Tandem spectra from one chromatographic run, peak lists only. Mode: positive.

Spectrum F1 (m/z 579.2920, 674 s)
301.141 100
579.293 16

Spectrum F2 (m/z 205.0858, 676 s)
65.040 3
93.035 3
119.980 3
121.029 7
122.941 5
127.955 2
149.022 100
163.966 11
169.966 4
186.993 3
187.994 4
205.082 5

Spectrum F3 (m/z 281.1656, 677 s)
121.026 4
122.031 4
123.034 2
149.022 59
150.026 87
151.028 100
205.083 3
206.089 8
207.092 18
281.166 23

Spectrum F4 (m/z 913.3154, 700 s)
301.212 5
591.468 3
591.494 7
608.838 2
608.863 16
609.864 24
610.872 18
611.873 11
611.899 2
611.919 2
612.889 8
613.896 2
773.784 2
828.680 2
829.727 4
830.732 10
831.737 59
838.815 2
839.817 3
850.483 2
855.742 26
869.682 4
869.727 13
881.885 2
895.930 2
896.815 3
899.817 4
913.321 100

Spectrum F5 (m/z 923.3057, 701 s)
551.498 1
565.525 1
566.557 1
578.518 1
613.883 1
621.615 1
622.621 3
623.620 3
624.613 1
624.631 1
634.865 1
647.649 1
648.639 4
649.640 6
650.645 4
829.727 2
855.751 1
906.881 1
906.914 1
923.308 100

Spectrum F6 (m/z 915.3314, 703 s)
610.873 9
611.880 9
612.883 4
613.890 2
829.723 8
830.728 100
855.741 10
857.749 5
871.721 3
915.335 33

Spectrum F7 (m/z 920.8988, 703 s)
88.113 4
537.530 2
551.506 3
563.540 12
577.520 11
619.604 2
621.618 51
647.634 88
649.653 4
661.615 3
903.875 13
920.894 100

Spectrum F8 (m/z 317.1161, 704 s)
88.113 6
102.091 2
102.128 5
103.132 2
104.925 2
128.956 3
198.929 1
248.963 3
256.969 11
257.967 3
282.252 5
299.155 12
317.114 100

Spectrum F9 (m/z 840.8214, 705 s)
551.502 31
552.506 5
553.506 3
566.532 7
567.556 63
655.571 5
840.820 100

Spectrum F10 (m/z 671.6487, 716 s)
123.117 2
301.145 1
393.298 3
551.503 8
567.930 1
573.483 10
635.103 4
635.599 3
669.305 1
669.500 1
670.007 1
671.644 100

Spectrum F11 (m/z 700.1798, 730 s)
123.116 2
264.266 1
520.504 1
537.499 1
579.528 1
580.539 19
602.522 28
640.168 1
663.628 2
664.144 1
682.563 3
683.508 2
683.616 1
700.179 100

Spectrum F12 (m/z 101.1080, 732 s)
55.058 4
57.073 2
58.032 1
58.066 2
59.063 42
60.046 24
60.083 10
74.098 1
83.087 3
84.082 1
101.108 100

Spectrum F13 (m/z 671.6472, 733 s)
123.116 2
393.296 3
551.499 7
573.484 10
635.095 3
635.601 1
635.637 1
669.309 1
669.525 1
669.998 1
671.642 100

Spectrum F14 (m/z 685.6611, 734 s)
123.116 2
391.283 1
467.407 1
468.406 1
581.543 1
649.114 3
649.616 2
683.458 1
683.952 1
685.656 100

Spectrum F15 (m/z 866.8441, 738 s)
565.553 3
567.557 14
577.519 12
579.534 100
593.577 20

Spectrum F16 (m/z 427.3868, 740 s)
59.062 4
71.090 2
88.114 13
102.127 9
105.028 55
121.102 7
139.111 10
149.017 20
149.105 4
185.117 84
203.128 5
226.996 7
262.983 13
297.246 10
301.136 6
315.247 10
322.963 3
323.016 3
341.133 15
344.987 19
366.957 3
367.191 4
369.232 3
383.181 100
383.249 4
409.258 2
410.321 12
410.408 5

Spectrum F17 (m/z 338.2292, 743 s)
59.063 69
60.065 12
60.083 21
84.081 1
88.114 4
149.023 7
205.087 2
254.185 2
255.149 1
256.263 2
278.937 2
279.094 1
279.157 6
280.102 2
296.194 2
303.306 3
320.182 2
321.316 5
338.225 100

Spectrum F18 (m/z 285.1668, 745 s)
88.113 4
89.115 1
100.039 1
142.085 4
155.031 18
155.079 1
165.004 4
166.983 1
173.039 3
181.014 9
183.951 1
183.961 1
184.099 1
200.975 1
201.122 3
201.153 1
224.943 1
224.979 1
225.005 1
225.051 4
225.158 1
226.996 29
229.103 10
243.131 1
243.144 1
268.123 1
268.163 1
285.167 100

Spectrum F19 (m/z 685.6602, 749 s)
123.116 1
391.285 1
468.412 1
649.114 3
649.614 1
683.468 1
685.658 100

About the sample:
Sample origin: Mus musculus
Genotype: RAGE knockout
Material: macrophages
Method: QTOF positive mode
Treatment: adipocyte conditioned medium, palmitate + oleate
Study: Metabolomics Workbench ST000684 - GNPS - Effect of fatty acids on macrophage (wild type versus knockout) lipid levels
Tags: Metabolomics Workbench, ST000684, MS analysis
